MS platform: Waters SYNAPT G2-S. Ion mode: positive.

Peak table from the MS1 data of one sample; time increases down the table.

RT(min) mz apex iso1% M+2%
7.74 199.091 4.4e2 - -
7.74 97.954 1.9e2 - -
7.74 107.079 1.6e2 - -
7.74 124.081 8.0e1 - -
7.77 171.143 3.7e2 - -
7.77 181.929 3.6e2 - -
7.77 140.989 1.7e2 - -
7.77 207.095 1.4e2 - -
7.77 179.139 1.4e2 - -
7.77 293.111 1.2e2 - -
7.77 197.123 9.8e1 - -
7.83 245.112 2.4e2 - -
7.83 241.102 1.2e2 - -
7.86 267.155 3.4e2 - -
7.86 114.958 1.9e2 - -
7.86 222.956 1.9e2 - -
7.86 168.132 1.3e2 - -
7.86 110.001 9.7e1 - -
7.89 209.926 2.4e2 - -
7.89 99.963 1.9e2 - -
7.91 135.074 2.0e2 - -
7.91 213.161 1.6e2 - -
7.93 156.036 3.5e2 - -
7.93 237.167 3.5e2 - -
7.93 161.006 2.0e2 - -
7.93 335.143 1.4e2 - -
7.93 247.890 1.3e2 - -
7.93 236.936 1.2e2 - -
7.93 171.115 7.9e1 - -
7.96 243.030 3.7e2 - -
7.96 118.020 2.6e2 - -
7.96 131.944 1.9e2 - -
7.96 116.969 1.9e2 - -
7.96 144.074 1.3e2 - -
7.96 339.143 1.3e2 - -
7.96 124.958 1.3e2 - -
7.97 211.090 3.2e2 - -
7.97 198.029 3.2e2 - -
7.97 230.888 2.7e2 - -
7.97 191.936 2.7e2 - -
7.97 157.080 2.6e2 - -
7.97 277.141 2.3e2 - -
7.97 140.063 2.0e2 - -
7.97 167.912 2.0e2 - -
7.97 208.940 1.9e2 - -
7.97 201.884 1.8e2 - -
7.97 284.054 1.7e2 - -
7.97 107.079 1.3e2 - -
7.99 144.976 2.8e2 - -
7.99 118.024 2.6e2 - -
7.99 125.090 1.8e2 - -
7.99 258.149 1.7e2 - -
8.00 179.060 1.8e2 - -
8.00 105.063 1.2e2 - -
8.04 235.044 2.2e2 - -
8.07 158.955 1.7e2 - -
8.07 87.997 1.3e2 - -
8.08 141.977 3.1e2 - -
8.08 268.909 2.5e2 - -
8.08 269.135 2.3e2 - -
8.08 111.961 1.9e2 - -
8.08 192.142 1.6e2 - -
8.10 273.108 3.1e2 - -
8.10 312.326 1.5e2 - -
8.10 111.038 1.4e2 - -
8.10 99.505 1.0e2 - -
8.12 200.140 4.0e2 - -
8.12 219.051 3.4e2 - -
8.12 182.957 2.7e2 - -
8.12 117.928 2.0e2 - -
8.12 279.862 1.8e2 - -
8.14 345.192 2.2e2 - -
8.14 209.922 1.7e2 - -
8.14 97.955 1.6e2 - -
8.14 233.071 1.6e2 - -
8.14 241.065 1.5e2 - -
8.14 118.079 1.5e2 - -
8.14 183.097 1.2e2 - -
8.17 97.983 1.7e2 - -
8.17 207.097 1.2e2 - -
8.17 143.952 1.2e2 - -
8.17 133.095 1.1e2 - -
8.17 159.057 1.0e2 - -
8.19 214.911 2.0e2 - -
8.19 174.084 1.8e2 - -
8.19 247.889 1.4e2 - -
8.19 239.123 9.8e1 - -
8.20 214.914 3.1e2 - -
8.20 124.080 2.6e2 - -
8.20 138.038 2.4e2 - -
8.20 91.047 1.6e2 - -
8.20 167.912 1.3e2 - -
8.20 222.957 1.2e2 - -
8.20 101.943 1.1e2 - -
8.20 171.094 1.0e2 - -
8.22 118.020 2.6e2 - -
8.22 317.049 1.9e2 - -
8.26 89.932 3.9e2 - -
8.26 199.091 1.8e2 - -
8.26 181.104 1.8e2 - -
